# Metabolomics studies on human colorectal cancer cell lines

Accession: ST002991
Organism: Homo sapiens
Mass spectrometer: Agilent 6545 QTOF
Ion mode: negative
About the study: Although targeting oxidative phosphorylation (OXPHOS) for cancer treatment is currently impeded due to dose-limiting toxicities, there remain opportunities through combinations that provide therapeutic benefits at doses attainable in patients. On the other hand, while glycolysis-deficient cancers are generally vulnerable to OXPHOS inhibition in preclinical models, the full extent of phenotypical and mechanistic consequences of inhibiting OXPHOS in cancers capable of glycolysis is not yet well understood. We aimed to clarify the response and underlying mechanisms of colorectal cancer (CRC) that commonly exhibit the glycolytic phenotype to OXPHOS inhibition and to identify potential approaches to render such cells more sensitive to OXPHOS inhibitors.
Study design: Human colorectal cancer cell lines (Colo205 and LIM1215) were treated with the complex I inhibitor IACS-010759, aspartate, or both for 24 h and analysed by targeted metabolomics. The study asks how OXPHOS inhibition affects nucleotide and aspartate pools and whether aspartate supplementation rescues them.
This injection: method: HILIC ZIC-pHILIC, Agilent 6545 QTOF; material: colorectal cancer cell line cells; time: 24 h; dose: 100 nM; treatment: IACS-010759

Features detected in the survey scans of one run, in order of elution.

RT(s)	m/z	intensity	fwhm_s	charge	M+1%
1342	289.949	2.2e3	53	-	-
1344	133.014	2.5e3	110	-	-
1344	139.013	2.4e3	7	-	-
1345	416.088	3.9e3	154	-	-
1346	281.003	2.7e3	34	-	-
1346	288.969	6.7e3	143	1	21
1346	144.045	3.7e3	105	-	-
1347	156.946	8.9e3	76	-	-
1347	311.168	2.3e3	126	-	-
1348	78.978	3.0e3	30	-	-
1348	294.899	3.2e3	38	-	-
1350	417.095	8.3e3	8	-	-
1350	138.985	6.7e3	70	-	-
1350	139.000	3.4e3	20	-	-
1350	603.986	2.2e3	9	-	-
1351	198.971	6.1e3	60	-	-
1351	188.052	2.5e3	140	-	-
1352	444.995	2.2e3	22	-	-
1353	352.097	7.1e3	18	1	26
1353	287.953	4.0e3	114	-	-
1353	394.998	2.8e3	22	-	-
1354	292.911	7.9e3	45	-	-
1354	257.926	2.4e3	9	-	-
1354	337.926	2.2e3	13	-	-
1354	196.921	2.1e3	53	-	-
1356	353.078	3.5e3	109	-	-
1358	210.972	5.4e3	154	-	-
1359	281.107	3.1e3	40	-	-
1359	320.061	2.6e3	18	-	-
1359	302.051	2.4e3	15	-	-
1359	263.096	3.2e3	43	-	-
1359	274.880	2.4e3	34	-	-
1361	257.929	2.5e3	3	-	-
1363	391.907	3.1e3	128	-	-
1365	352.859	2.4e3	42	-	-
1365	289.950	2.3e3	74	-	-
1365	603.988	2.3e3	14	-	-
1365	337.926	2.2e3	20	-	-
1365	312.900	2.1e3	33	-	-
1367	352.097	6.5e3	19	-	-
1367	115.934	3.0e3	144	-	-
1367	259.922	2.3e3	19	-	-
1367	239.158	2.4e3	180	-	-
1367	257.925	2.1e3	14	-	-
1369	120.053	5.0e3	16	-	-
1369	313.951	4.3e3	25	-	-
1370	313.930	8.3e3	131	-	-
1371	188.939	4.9e3	130	-	-
1371	302.928	2.4e3	15	-	-
1371	311.901	2.4e3	72	-	-
1371	267.160	2.4e3	61	-	-
1372	394.975	4.8e3	71	-	-
1372	987.008	2.5e3	123	-	-
1372	272.903	2.5e3	34	-	-
1372	238.997	2.1e3	28	-	-
1373	228.931	3.1e3	135	-	-
1373	122.983	2.8e3	137	-	-
1373	234.940	3.8e3	22	-	-
1373	274.881	2.5e3	14	-	-
1375	292.911	9.0e3	75	-	-
1375	435.083	4.1e3	78	-	-
1377	120.053	4.4e3	7	-	-
1377	603.986	2.6e3	5	-	-
1378	394.998	2.5e3	18	-	-
1379	313.952	4.3e3	28	-	-
1379	88.988	4.6e3	149	-	-
1379	312.900	2.7e3	43	-	-
1381	252.015	2.4e3	14	-	-
1382	417.095	9.2e3	33	1	30
1382	231.004	2.4e3	41	-	-
1383	189.031	3.4e3	22	-	-
1384	214.914	3.7e3	116	-	-
1384	270.938	2.6e3	84	-	-
1386	435.087	3.2e3	5	-	-
1386	139.000	3.1e3	20	-	-
1387	310.922	4.1e3	14	1	33
1387	139.014	2.2e3	16	-	-
1388	366.926	3.4e3	77	-	-
1388	132.923	2.9e3	143	-	-
1388	189.034	2.7e3	7	-	-
1389	350.869	2.3e3	90	-	-
1390	234.923	8.0e3	53	-	-
1390	223.170	3.0e3	97	-	-
1391	370.871	2.9e3	5	-	-
1392	234.940	4.1e3	22	-	-
1392	188.035	4.0e3	201	-	-
1393	352.097	6.0e3	24	-	-
1394	78.977	3.1e3	34	-	-
1394	197.975	2.3e3	112	-	-
1395	189.031	2.2e3	11	-	-
1396	233.942	5.6e3	115	-	-
1397	188.955	2.8e3	136	-	-
1398	417.095	8.0e3	9	-	-
1398	137.936	3.8e3	122	-	-
1399	156.946	9.6e3	92	-	-
1400	233.924	9.6e3	160	-	-
1402	293.890	4.3e3	131	-	-
1404	394.998	2.2e3	18	-	-
1404	196.921	2.6e3	29	-	-
1405	258.940	4.6e3	87	-	-
1406	120.053	5.1e3	24	-	-
1406	137.951	2.2e3	100	-	-
1407	257.925	2.3e3	22	-	-
1407	370.868	3.0e3	68	-	-
1408	344.978	3.2e3	64	-	-
1409	294.900	4.0e3	103	-	-
1409	828.988	2.8e3	488	-	-
1411	78.977	3.0e3	11	-	-
1411	406.925	2.3e3	26	-	-
1413	373.082	2.6e3	149	-	-
1413	293.911	2.2e3	103	-	-
1413	155.962	6.7e3	174	-	-
1414	234.924	7.5e3	22	-	-
1414	164.984	3.9e3	402	-	-
1415	189.033	2.5e3	18	-	-
1416	177.912	2.1e3	9	-	-
1417	128.035	2.3e3	154	-	-
1417	435.106	2.1e3	14	-	-
1421	418.099	2.6e3	23	-	-
1422	603.987	2.4e3	21	-	-
1423	78.978	2.8e3	9	-	-
1424	370.869	2.4e3	43	-	-
1424	337.903	2.4e3	63	-	-
1425	352.098	4.8e3	14	-	-
1425	202.943	2.6e3	37	-	-
1426	428.839	2.2e3	19	-	-
1427	326.032	2.9e3	18	-	-
1427	120.053	5.3e3	7	-	-
1430	417.095	8.4e3	40	-	-
1430	178.895	2.5e3	6	-	-
1430	204.935	2.1e3	37	-	-
1430	435.106	2.8e3	12	-	-
1431	122.968	5.3e3	163	-	-
1431	237.143	4.5e3	38	-	-
1431	86.011	2.1e3	22	-	-
1432	603.987	2.1e3	7	-	-
1432	234.925	5.4e3	7	-	-
1432	238.127	2.3e3	10	-	-
1434	118.941	2.8e3	7	-	-
1434	270.908	2.2e3	19	-	-
1434	178.902	2.7e3	5	-	-
1436	96.989	4.1e3	9	-	-
1437	97.931	2.3e3	45	-	-
1438	114.947	4.0e3	54	-	-
1439	100.934	3.6e3	183	-	-
1440	350.882	5.9e3	20	-	-
1440	352.097	3.2e3	23	-	-
1440	336.920	2.2e3	6	-	-
1442	234.922	4.7e3	11	-	-
1442	270.888	4.5e3	55	-	-
1442	177.912	3.7e3	50	-	-
1444	177.896	7.7e3	63	-	-
1446	118.929	5.0e3	55	-	-
1446	234.940	3.0e3	5	-	-
1446	336.898	4.1e3	217	-	-
1447	120.053	5.3e3	20	-	-
1447	1037.927	4.2e3	59	-	-
1447	313.950	2.2e3	5	-	-
1448	117.942	8.1e3	53	-	-
1448	418.098	2.4e3	15	-	-
1448	156.960	4.5e3	5	-	-
1448	351.861	3.6e3	53	-	-
1449	292.911	5.9e3	9	-	-
1450	234.926	4.0e3	3	-	-
1450	197.908	2.7e3	9	-	-
1450	428.838	2.7e3	37	-	-
1452	192.927	9.1e3	57	-	-
1452	350.880	5.4e3	9	-	-
1452	159.908	4.4e3	55	-	-
1452	138.941	2.4e3	26	-	-
1453	197.906	2.8e3	44	-	-
1453	114.934	7.7e3	55	-	-
1453	258.940	4.1e3	40	-	-
1453	86.012	2.4e3	15	-	-
1454	352.859	3.5e3	62	-	-
1455	274.884	1.0e4	66	-	-
1455	174.900	2.5e3	51	-	-
1455	257.924	2.4e3	32	-	-
1456	234.922	4.4e3	20	-	-
1457	273.902	8.4e3	48	-	-
1457	189.031	2.2e3	6	-	-
1457	159.892	8.8e3	52	1	21
1458	198.970	6.9e3	83	-	-
1458	178.894	3.7e3	41	-	-
1458	178.910	3.3e3	41	-	-
1459	96.990	4.8e3	18	-	-
1459	242.961	4.0e3	276	-	-
1459	313.951	2.4e3	25	-	-
1461	78.978	2.8e3	34	-	-
1463	350.881	4.5e3	21	-	-
1463	118.941	3.0e3	9	-	-
1463	1115.903	4.9e3	127	-	-
1463	122.983	2.3e3	28	-	-
1463	197.908	2.3e3	5	-	-
1463	418.098	2.2e3	7	-	-
1465	234.941	2.6e3	9	-	-
1466	336.919	2.2e3	3	-	-
1467	197.906	2.3e3	15	-	-
1469	603.985	2.3e3	17	-	-
1472	156.960	3.3e3	11	-	-
1472	115.934	2.6e3	39	-	-
1472	189.034	2.4e3	5	-	-
1473	156.945	4.4e3	17	-	-
1473	314.886	2.5e3	53	-	-
1474	112.937	7.1e3	14	-	-
1474	112.950	3.2e3	16	-	-
1475	435.105	5.1e3	12	-	-
1475	352.097	2.5e3	16	-	-
1478	249.992	1.1e4	9	-	-
1478	174.971	4.0e3	3	-	-
1479	96.980	6.7e3	16	-	-
1480	242.979	2.3e3	87	-	-
1480	139.001	2.2e3	20	-	-
1482	174.958	5.6e3	14	-	-
1482	198.969	6.5e3	11	-	-
1482	177.912	2.9e3	12	-	-
1483	376.858	2.5e3	67	-	-
1484	344.041	3.4e3	8	-	-
1484	178.904	2.5e3	10	-	-
1484	373.081	2.3e3	28	-	-
1485	96.990	3.7e3	5	-	-
1488	302.928	2.3e3	118	-	-
1488	116.982	2.1e3	55	-	-
1490	350.882	2.3e3	36	-	-
1491	411.088	3.3e3	70	-	-
1493	417.095	9.9e3	32	1	28
1494	188.998	2.2e3	75	-	-
1494	258.940	3.8e3	25	-	-
1495	174.957	3.1e3	22	-	-
1496	198.960	9.3e3	7	-	-
1496	466.892	3.1e3	7	-	-
1496	78.978	2.8e3	83	-	-
1497	198.954	8.9e3	12	-	-
1497	208.024	3.7e3	22	-	-
1498	232.930	7.5e3	48	-	-
1499	120.053	4.6e3	6	-	-
1499	198.968	6.9e3	12	-	-
1500	250.947	5.9e3	172	-	-
1500	257.925	2.3e3	35	-	-
1501	436.109	3.5e3	11	-	-
1505	197.958	2.8e3	11	-	-
1506	88.988	4.1e3	54	-	-
1508	417.095	9.0e3	11	-	-
1509	198.959	8.4e3	11	-	-
1509	145.098	8.3e3	17	1	10
1510	145.113	4.1e3	16	-	-
1510	120.988	4.0e3	145	-	-
1510	390.890	3.0e3	21	-	-
1510	273.903	2.7e3	6	-	-
1511	120.972	4.9e3	129	-	-
1511	198.954	8.5e3	13	-	-
1511	250.966	3.2e3	124	-	-
1515	418.100	2.8e3	6	-	-
1515	314.885	2.6e3	106	-	-
1518	410.899	3.0e3	43	-	-
1519	120.053	4.4e3	22	-	-
1519	373.082	2.5e3	30	-	-
1521	510.900	2.6e3	5	-	-
1522	326.033	2.9e3	30	-	-
1522	174.961	2.6e3	9	-	-
1523	352.871	2.2e3	13	-	-
1524	232.925	5.8e3	6	-	-
1525	258.940	3.3e3	3	-	-
1528	197.962	2.6e3	6	-	-
1529	466.892	3.7e3	17	-	-
1530	485.902	7.8e3	12	-	-
1532	198.960	8.4e3	7	-	-
1532	174.955	2.5e3	16	-	-
1532	335.040	2.1e3	22	-	-
1536	436.109	3.3e3	3	-	-
1537	326.030	3.2e3	31	-	-
1538	417.095	8.4e3	13	-	-
1540	344.062	2.4e3	3	-	-
1540	197.958	2.9e3	7	-	-
1542	389.913	3.0e3	20	-	-
1544	466.891	4.3e3	13	-	-
1544	436.109	3.6e3	5	-	-
1544	258.939	3.5e3	20	-	-
1548	232.928	6.5e3	7	-	-
1548	310.934	3.4e3	12	-	-
1549	418.098	2.2e3	18	-	-
1551	111.009	2.9e3	54	-	-
1551	198.960	8.5e3	16	-	-
1551	249.994	5.6e3	25	-	-
1551	242.979	2.2e3	24	-	-
1552	388.912	1.1e4	43	-	-
1552	436.108	3.7e3	3	-	-
1553	197.957	2.6e3	6	-	-
1554	191.036	6.2e3	131	-	-
1556	330.923	4.3e3	134	-	-
1556	197.962	3.0e3	5	-	-
1556	603.985	2.4e3	24	-	-
1561	329.945	2.2e3	26	-	-
1562	492.862	2.8e3	129	-	-
1563	198.954	9.2e3	10	-	-
1563	258.923	7.2e3	6	-	-
1563	198.968	6.6e3	10	-	-
1563	195.922	4.6e3	26	-	-
1563	310.933	3.9e3	6	-	-
1564	344.062	2.8e3	22	-	-
1565	417.095	8.5e3	19	-	-
1566	510.875	8.8e3	126	-	-
1567	232.929	6.8e3	7	-	-
1567	432.896	2.9e3	116	-	-
1567	640.860	2.2e3	12	-	-
1567	411.112	2.7e3	20	-	-
1568	173.104	6.3e3	23	-	-
1568	173.120	2.7e3	26	-	-
1568	426.077	2.7e3	38	-	-
1569	329.924	4.4e3	147	-	-
1571	466.892	6.6e3	16	-	-
1572	273.885	2.9e3	39	-	-
1573	326.030	2.9e3	16	-	-
1573	589.877	2.1e3	10	-	-
1574	96.960	8.0e3	111	-	-
1574	89.000	2.6e3	110	-	-
1576	232.941	5.9e3	14	-	-
1576	510.901	4.2e3	6	-	-
1577	198.960	9.1e3	18	-	-
1578	389.913	3.4e3	15	-	-
1578	326.037	2.2e3	5	-	-
1579	411.112	3.7e3	9	-	-
1579	509.877	2.4e3	112	-	-
1580	544.869	2.6e3	10	-	-
1580	334.543	2.2e3	25	-	-
1580	352.873	2.2e3	54	-	-
1581	390.911	2.9e3	8	-	-
1581	330.943	2.1e3	7	-	-
1582	232.925	8.2e3	15	-	-
1582	335.037	2.9e3	14	-	-
1582	336.919	2.6e3	11	-	-
1582	466.892	7.0e3	16	-	-
1583	590.850	4.4e3	95	-	-
1583	667.827	2.7e3	102	-	-
1584	198.968	7.0e3	25	-	-
1584	208.025	6.3e3	147	-	-
1584	412.090	2.7e3	30	-	-
1584	589.851	4.6e3	116	-	-
1584	648.817	3.0e3	100	-	-
1585	417.094	8.6e3	20	-	-
1586	511.874	3.4e3	98	-	-
1586	434.121	2.2e3	4	-	-
1586	241.964	2.2e3	80	-	-
1586	326.030	2.1e3	7	-	-
1587	174.957	3.5e3	57	-	-
1587	640.860	2.7e3	9	1	47
1587	512.873	2.5e3	99	-	-
1587	257.925	2.5e3	85	-	-
1587	334.548	2.4e3	9	-	-
1588	570.868	2.2e3	11	-	-
1589	198.959	8.8e3	6	-	-
1589	78.971	2.6e3	5	-	-
1590	344.061	3.3e3	24	-	-
1590	156.945	2.3e3	12	-	-
1590	668.826	2.3e3	85	-	-
1590	196.905	2.4e3	7	-	-
1592	487.878	5.4e3	124	-	-
1592	570.840	4.3e3	103	1	37
1592	197.964	2.6e3	3	-	-
1592	603.987	2.6e3	5	-	-
1593	587.854	3.4e3	115	-	-
1593	171.012	2.1e3	22	-	-
1593	344.040	5.7e3	87	-	-
1593	666.828	5.1e3	109	-	-
1593	467.892	2.3e3	22	-	-
1594	436.110	5.3e3	8	1	29
1594	78.978	2.5e3	17	-	-
1594	330.942	2.3e3	8	-	-
1595	272.902	4.1e3	10	-	-
1595	389.913	3.3e3	14	-	-
1595	173.973	2.3e3	64	-	-
1597	347.103	2.7e3	75	-	-
1597	165.018	4.8e3	133	-	-
1597	268.009	3.6e3	186	-	-
1597	336.918	2.1e3	7	-	-
1598	78.968	3.6e3	26	-	-
1598	174.955	2.9e3	9	-	-
1598	334.543	2.4e3	16	-	-
1599	258.939	3.7e3	50	-	-
1599	410.900	4.0e3	146	-	-
1599	488.876	3.2e3	91	-	-
1601	544.869	3.0e3	23	-	-
1601	242.979	2.3e3	24	-	-
1601	174.971	2.1e3	5	-	-
1604	96.990	3.5e3	5	-	-
1604	233.039	2.5e3	41	-	-
1604	121.043	2.3e3	139	-	-
1604	426.099	2.2e3	12	-	-
1605	334.546	2.3e3	7	-	-
1606	347.101	3.2e3	7	-	-
1606	373.080	2.2e3	9	-	-
1607	417.095	9.3e3	18	1	28
1607	198.959	8.6e3	7	-	-
1607	370.883	3.5e3	88	-	-
1608	252.998	7.2e3	139	-	-
1608	589.877	2.2e3	6	-	-
1609	165.036	3.3e3	126	-	-
1610	347.103	3.0e3	22	-	-
1611	390.890	5.6e3	133	-	-
1611	373.082	2.4e3	74	-	-
